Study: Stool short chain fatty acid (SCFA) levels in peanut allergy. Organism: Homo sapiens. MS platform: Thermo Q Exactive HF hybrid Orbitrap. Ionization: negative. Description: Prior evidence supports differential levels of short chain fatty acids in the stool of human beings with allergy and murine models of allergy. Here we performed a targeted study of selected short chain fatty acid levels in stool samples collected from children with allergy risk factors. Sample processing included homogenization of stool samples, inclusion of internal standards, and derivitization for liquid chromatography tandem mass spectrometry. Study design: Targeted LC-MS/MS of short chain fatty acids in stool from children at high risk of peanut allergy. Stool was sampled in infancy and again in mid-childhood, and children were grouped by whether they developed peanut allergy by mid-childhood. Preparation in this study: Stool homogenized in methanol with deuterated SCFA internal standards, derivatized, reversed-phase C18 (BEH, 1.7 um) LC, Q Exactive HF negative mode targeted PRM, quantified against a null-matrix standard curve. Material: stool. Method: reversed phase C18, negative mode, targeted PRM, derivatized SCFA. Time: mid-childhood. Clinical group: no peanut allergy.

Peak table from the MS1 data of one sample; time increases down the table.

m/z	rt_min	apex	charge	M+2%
182.921	5.16	2.2e4	-	-
469.914	5.16	5.1e3	-	-
235.990	5.16	1.5e4	-	-
243.011	5.16	6.9e3	-	-
207.976	5.16	6.0e3	-	-
174.996	5.17	2.3e4	-	-
199.899	5.17	1.4e4	-	-
300.059	5.17	1.4e4	-	-
457.984	5.17	9.1e3	-	-
322.041	5.17	8.3e3	-	-
450.996	5.17	7.6e3	-	-
207.984	5.17	6.7e3	-	-
208.073	5.17	1.5e4	-	-
364.973	5.17	1.2e4	-	-
381.015	5.17	7.6e3	-	-
399.970	5.17	6.0e3	-	-
231.956	5.17	5.9e3	-	-
154.946	5.17	5.3e3	-	-
259.920	5.18	6.1e3	-	-
361.968	5.18	3.0e4	-	-
323.035	5.18	1.7e4	-	-
365.004	5.18	1.5e4	-	-
387.944	5.18	1.2e4	-	-
430.991	5.18	1.1e4	-	-
363.004	5.18	1.1e4	-	-
361.981	5.18	1.1e4	-	-
432.992	5.18	8.7e3	-	-
391.023	5.18	8.2e3	-	-
406.006	5.18	8.1e3	-	-
389.941	5.18	7.9e3	-	-
323.910	5.18	7.4e3	-	-
192.971	5.18	6.9e3	-	-
375.093	5.18	6.8e3	-	-
237.956	5.18	6.7e3	-	-
363.965	5.18	5.6e3	-	-
361.047	5.19	3.1e4	-	-
389.025	5.19	2.7e4	-	-
396.954	5.19	1.3e4	-	-
332.064	5.19	1.2e4	-	-
367.043	5.19	9.2e3	-	-
324.943	5.19	6.6e3	-	-
344.979	5.19	6.0e3	-	-
347.111	5.19	5.6e3	-	-
348.057	5.19	2.7e4	1	-
397.973	5.19	2.2e4	-	-
383.029	5.19	1.1e4	-	-
416.045	5.19	9.6e3	-	-
439.425	5.19	5.7e3	-	-
294.885	5.19	1.4e4	-	-
457.013	5.19	1.1e4	-	-
324.909	5.19	7.1e3	-	-
421.037	5.19	6.7e3	-	-
288.915	5.19	5.6e3	-	-
166.014	5.20	1.1e4	-	-
168.923	5.20	9.8e3	-	-
295.882	5.20	7.0e3	-	-
151.039	5.20	6.8e3	-	-
414.891	5.20	6.6e3	-	-
265.928	5.20	6.3e3	-	-
295.906	5.20	5.7e3	-	-
168.920	5.20	5.5e3	-	-
333.895	5.20	8.7e3	-	-
177.952	5.20	7.7e3	-	-
163.039	5.20	5.1e3	-	-
271.925	5.21	7.8e3	-	-
345.003	5.21	6.2e3	-	-
240.925	5.21	6.0e3	-	-
256.937	5.21	5.5e3	-	-
237.908	5.21	7.5e3	-	-
384.863	5.21	6.6e3	-	-
270.949	5.21	6.2e3	-	-
237.898	5.21	5.9e3	-	-
366.888	5.22	8.3e3	-	-
222.886	5.22	1.0e4	-	-
196.943	5.22	5.7e3	-	-
220.913	5.22	5.7e3	-	-
207.976	5.22	5.2e3	-	-
199.899	5.22	1.5e4	-	-
180.813	5.22	1.1e4	-	-
162.838	5.22	7.6e3	-	-
309.880	5.22	6.3e3	-	-
174.887	5.22	5.2e3	-	-
265.095	5.23	8.2e3	-	-
263.890	5.23	6.1e3	-	-
254.942	5.23	5.5e3	-	-
267.056	5.23	1.1e4	-	-
464.879	5.23	7.2e3	-	-
158.892	5.23	6.3e3	-	-
214.948	5.23	5.8e3	-	-
420.274	5.24	2.0e4	-	-
251.079	5.24	8.4e3	-	-
488.895	5.24	6.3e3	-	-
244.888	5.24	6.2e3	-	-
248.891	5.24	5.5e3	-	-
483.855	5.24	5.1e3	-	-
255.922	5.24	8.9e3	-	-
181.017	5.24	7.6e3	-	-
155.873	5.24	6.8e3	-	-
423.844	5.24	5.8e3	-	-
314.874	5.24	5.7e3	-	-
174.998	5.25	1.6e4	-	-
339.911	5.25	1.0e4	-	-
171.940	5.25	7.4e3	-	-
219.862	5.25	6.4e3	-	-
410.813	5.25	5.4e3	-	-
182.921	5.25	2.8e4	-	-
400.910	5.25	7.5e3	-	-
189.889	5.25	5.9e3	-	-
306.859	5.25	5.2e3	-	-
237.908	5.26	5.8e3	-	-
179.034	5.26	5.8e3	-	-
166.907	5.26	1.8e4	-	-
180.813	5.26	9.3e3	-	-
341.906	5.26	6.0e3	-	-
300.932	5.26	5.6e3	-	-
481.877	5.26	5.4e3	-	-
215.926	5.26	5.3e3	-	-
237.956	5.26	5.1e3	-	-
178.815	5.27	3.4e4	-	-
360.106	5.27	2.5e4	-	-
171.019	5.27	8.9e3	-	-
308.907	5.27	6.3e3	-	-
169.050	5.27	6.3e3	-	-
216.937	5.27	5.5e3	-	-
265.928	5.27	5.3e3	-	-
294.915	5.28	6.9e3	-	-
284.955	5.28	5.8e3	-	-
283.955	5.28	5.4e3	-	-
161.893	5.28	5.3e3	-	-
206.057	5.28	5.2e3	-	-
354.896	5.28	6.2e3	-	-
290.874	5.28	5.6e3	-	-
184.950	5.28	5.6e3	-	-
276.980	5.28	5.6e3	-	-
249.030	5.28	5.3e3	-	-
199.921	5.29	5.7e3	-	-
155.045	5.29	5.3e3	-	-
174.996	5.29	2.6e4	-	-
282.074	5.29	1.6e4	-	-
235.990	5.29	1.5e4	-	-
181.015	5.29	1.3e4	-	-
243.011	5.29	7.3e3	-	-
207.984	5.29	7.2e3	-	-
180.931	5.29	6.0e3	-	-
326.855	5.29	5.8e3	-	-
240.903	5.29	5.2e3	-	-
224.883	5.29	5.1e3	-	-
357.106	5.29	9.5e3	-	-
249.905	5.29	6.6e3	-	-
236.912	5.29	6.1e3	-	-
254.942	5.30	6.8e3	-	-
160.841	5.30	8.2e3	-	-
168.905	5.30	6.8e3	-	-
401.883	5.30	5.8e3	-	-
362.098	5.30	5.5e3	-	-
317.893	5.30	5.5e3	-	-
482.813	5.30	5.3e3	-	-
154.014	5.30	5.2e3	-	-
193.926	5.31	7.7e3	-	-
166.014	5.31	7.3e3	-	-
332.933	5.31	6.3e3	-	-
168.002	5.32	6.0e3	-	-
365.903	5.32	5.3e3	-	-
250.884	5.32	5.9e3	-	-
231.956	5.32	5.5e3	-	-
192.932	5.32	5.4e3	-	-
272.945	5.33	5.4e3	-	-
226.901	5.33	5.2e3	-	-
182.921	5.33	2.4e4	-	-
362.167	5.33	8.4e3	-	-
414.891	5.33	6.1e3	-	-
289.891	5.33	5.6e3	-	-
411.855	5.34	6.3e3	-	-
225.062	5.34	6.3e3	-	-
199.899	5.34	1.3e4	-	-
483.269	5.34	7.2e3	-	-
295.906	5.34	5.8e3	-	-
174.887	5.34	5.5e3	-	-
298.888	5.34	5.1e3	-	-
278.971	5.34	8.5e3	-	-
456.250	5.35	9.3e3	-	-
488.261	5.35	9.0e3	-	-
207.051	5.35	6.6e3	-	-
341.906	5.35	5.3e3	-	-
311.852	5.35	5.3e3	-	-
348.168	5.35	2.8e4	1	-
222.906	5.35	6.8e3	-	-
207.976	5.35	6.4e3	-	-
288.915	5.35	5.4e3	-	-
204.937	5.36	6.6e3	-	-
174.933	5.36	5.2e3	-	-
331.109	5.36	2.7e4	-	-
304.090	5.36	1.4e4	-	-
180.813	5.36	9.9e3	-	-
359.148	5.37	1.5e4	-	-
306.087	5.37	5.2e3	-	-
183.913	5.37	5.2e3	-	-
238.083	5.37	1.2e4	-	-
492.807	5.37	6.5e3	-	-
359.853	5.37	6.5e3	-	-
395.962	5.37	5.2e3	-	-
336.101	5.37	8.5e3	-	-
271.902	5.37	5.7e3	-	-
213.887	5.37	5.4e3	-	-
382.107	5.37	5.3e3	-	-
188.949	5.37	5.2e3	-	-
320.865	5.37	5.2e3	-	-
290.874	5.38	7.4e3	-	-
350.184	5.38	6.4e3	-	-
274.961	5.38	6.3e3	-	-
347.943	5.38	5.9e3	-	-
190.904	5.38	5.3e3	-	-
346.116	5.38	6.7e3	-	-
363.889	5.38	6.2e3	-	-
447.910	5.38	5.3e3	-	-
328.090	5.39	1.8e4	-	-
301.071	5.39	8.2e3	-	-
283.088	5.39	5.9e3	-	-
193.926	5.39	5.4e3	-	-
166.014	5.39	8.8e3	-	-
326.855	5.39	5.4e3	-	-
390.893	5.39	5.2e3	-	-
267.848	5.40	5.8e3	-	-
197.043	5.40	5.5e3	-	-
441.893	5.40	6.6e3	-	-
384.863	5.41	6.1e3	-	-
292.871	5.41	5.8e3	-	-
318.876	5.41	6.5e3	-	-
207.976	5.41	6.1e3	-	-
334.881	5.41	5.9e3	-	-
271.925	5.41	5.4e3	-	-
178.994	5.41	6.4e3	-	-
216.937	5.41	5.1e3	-	-
176.817	5.42	2.6e4	-	-
353.147	5.42	9.5e3	-	-
199.899	5.42	9.4e3	-	-
326.100	5.42	7.3e3	-	-
283.955	5.42	5.8e3	-	-
226.901	5.42	5.5e3	-	-
185.043	5.42	5.3e3	-	-
182.921	5.42	2.0e4	-	-
174.998	5.42	1.6e4	-	-
181.017	5.42	8.3e3	-	-
298.105	5.42	7.3e3	-	-
158.014	5.42	6.8e3	-	-
168.906	5.42	6.8e3	-	-
263.890	5.42	5.5e3	-	-
154.014	5.42	5.2e3	-	-
344.980	5.43	6.0e3	-	-
354.897	5.44	6.2e3	-	-
161.893	5.44	5.5e3	-	-
207.012	5.44	7.3e3	-	-
323.910	5.44	6.0e3	-	-
261.893	5.44	6.0e3	-	-
154.946	5.44	5.8e3	-	-
214.970	5.44	5.4e3	-	-
174.916	5.45	7.8e3	-	-
287.913	5.45	5.6e3	-	-
475.861	5.45	5.4e3	-	-
235.990	5.46	1.4e4	-	-
236.912	5.46	5.6e3	-	-
237.898	5.46	5.3e3	-	-
481.878	5.46	5.1e3	-	-
244.940	5.46	8.9e3	-	-
215.010	5.47	3.0e4	-	-
182.921	5.47	1.6e4	-	-
243.010	5.47	6.5e3	-	-
317.893	5.47	5.5e3	-	-
422.014	5.47	9.1e3	-	-
324.954	5.47	8.5e3	-	-
166.014	5.47	7.8e3	-	-
240.925	5.47	6.7e3	-	-
365.890	5.47	1.4e4	-	-
412.164	5.47	1.0e4	-	-
324.943	5.47	8.6e3	-	-
423.844	5.47	8.4e3	-	-
323.993	5.47	8.3e3	-	-
305.992	5.47	8.2e3	-	-
384.876	5.47	7.8e3	-	-
214.948	5.47	7.2e3	-	-
160.915	5.47	6.2e3	-	-
152.046	5.48	1.3e4	-	-
358.962	5.48	1.1e4	-	-
449.144	5.48	1.0e4	-	-
308.101	5.48	1.0e4	-	-
303.994	5.48	9.0e3	-	-
325.907	5.48	7.7e3	-	-
333.896	5.48	7.0e3	-	-
325.962	5.48	6.1e3	-	-
365.903	5.48	5.8e3	-	-
308.912	5.48	5.2e3	-	-
199.899	5.48	1.6e4	-	-
325.993	5.48	1.0e4	-	-
303.932	5.48	6.5e3	-	-
414.996	5.49	1.1e4	-	-
464.979	5.49	6.4e3	-	-
227.967	5.49	6.1e3	-	-
228.994	5.49	5.2e3	-	-
323.964	5.49	2.4e4	-	-
282.027	5.49	1.5e4	-	-
322.036	5.49	1.2e4	-	-
294.110	5.49	7.8e3	-	-
469.914	5.49	6.2e3	-	-
155.071	5.49	5.6e3	-	-
182.921	5.50	2.1e4	-	-
402.899	5.50	1.1e4	-	-
363.889	5.50	7.7e3	-	-
296.891	5.50	7.6e3	-	-
183.913	5.50	7.0e3	-	-
169.086	5.50	6.0e3	-	-
460.029	5.50	8.0e3	-	-
230.900	5.50	6.9e3	-	-
308.907	5.50	5.6e3	-	-
341.906	5.51	5.8e3	-	-
174.933	5.51	5.5e3	-	-
222.906	5.51	5.5e3	-	-
360.106	5.51	8.5e3	-	-
354.896	5.51	6.6e3	-	-
249.905	5.51	6.5e3	-	-
182.048	5.51	1.1e4	-	-
336.132	5.51	8.1e3	-	-
363.876	5.51	6.9e3	-	-
171.940	5.51	5.7e3	-	-
177.952	5.51	5.5e3	-	-
390.892	5.52	8.2e3	-	-
195.063	5.52	7.6e3	-	-
169.050	5.52	6.4e3	-	-
298.105	5.52	1.9e4	-	-
280.928	5.52	9.2e3	-	-
290.874	5.52	6.5e3	-	-
295.906	5.52	6.1e3	-	-
154.927	5.52	5.9e3	-	-
327.922	5.53	3.4e4	-	-
384.876	5.53	7.1e3	-	-
288.915	5.53	6.9e3	-	-
300.919	5.53	6.3e3	-	-
226.900	5.53	6.1e3	-	-
325.907	5.53	6.1e3	-	-
282.880	5.53	6.1e3	-	-
334.881	5.53	6.0e3	-	-
324.909	5.53	5.8e3	-	-
309.880	5.53	5.4e3	-	-
173.118	5.53	5.4e3	-	-
271.925	5.53	5.2e3	-	-
314.936	5.53	1.6e4	-	-
193.932	5.53	6.1e3	-	-
218.015	5.54	2.4e4	-	-
204.937	5.54	6.6e3	-	-
215.010	5.54	2.2e4	-	-
421.843	5.54	7.8e3	-	-
316.017	5.54	7.8e3	-	-
447.910	5.54	6.4e3	-	-
361.091	5.54	6.0e3	-	-
339.912	5.54	6.0e3	-	-
308.907	5.54	6.0e3	-	-
220.913	5.54	5.5e3	-	-
332.933	5.54	5.5e3	-	-
304.907	5.55	1.1e4	-	-
306.904	5.55	9.6e3	-	-
155.873	5.55	8.0e3	-	-
166.014	5.55	7.5e3	-	-
236.912	5.55	7.1e3	-	-
183.913	5.55	6.2e3	-	-
199.921	5.55	5.7e3	-	-
191.107	5.55	5.1e3	-	-
178.025	5.55	1.6e4	-	-
463.897	5.55	7.7e3	-	-
193.926	5.55	6.8e3	-	-
354.125	5.55	6.1e3	-	-
294.035	5.55	2.8e4	-	-
174.998	5.55	2.0e4	-	-
288.937	5.55	1.1e4	-	-
281.936	5.55	6.3e3	-	-
344.980	5.55	6.0e3	-	-
460.858	5.55	5.4e3	-	-
214.949	5.55	5.2e3	-	-
279.938	5.56	2.4e4	-	-
324.964	5.56	1.8e4	-	-
392.952	5.56	1.6e4	-	-
180.812	5.56	1.2e4	-	-
244.041	5.56	1.1e4	-	-
179.033	5.56	6.1e3	-	-
154.946	5.56	5.9e3	-	-
277.936	5.56	5.6e3	-	-
224.883	5.56	5.4e3	-	-
158.892	5.56	5.2e3	-	-
348.860	5.56	6.8e3	-	-
188.887	5.57	9.1e3	-	-
384.863	5.57	6.6e3	-	-
259.920	5.57	6.4e3	-	-
169.050	5.57	5.8e3	-	-
226.047	5.57	5.2e3	-	-
182.921	5.57	1.9e4	-	-
441.893	5.57	5.5e3	-	-
238.083	5.58	2.8e4	-	-
180.083	5.58	1.6e4	-	-
199.899	5.58	1.5e4	-	-
230.900	5.58	7.9e3	-	-
209.919	5.58	7.5e3	-	-
217.021	5.58	7.0e3	-	-
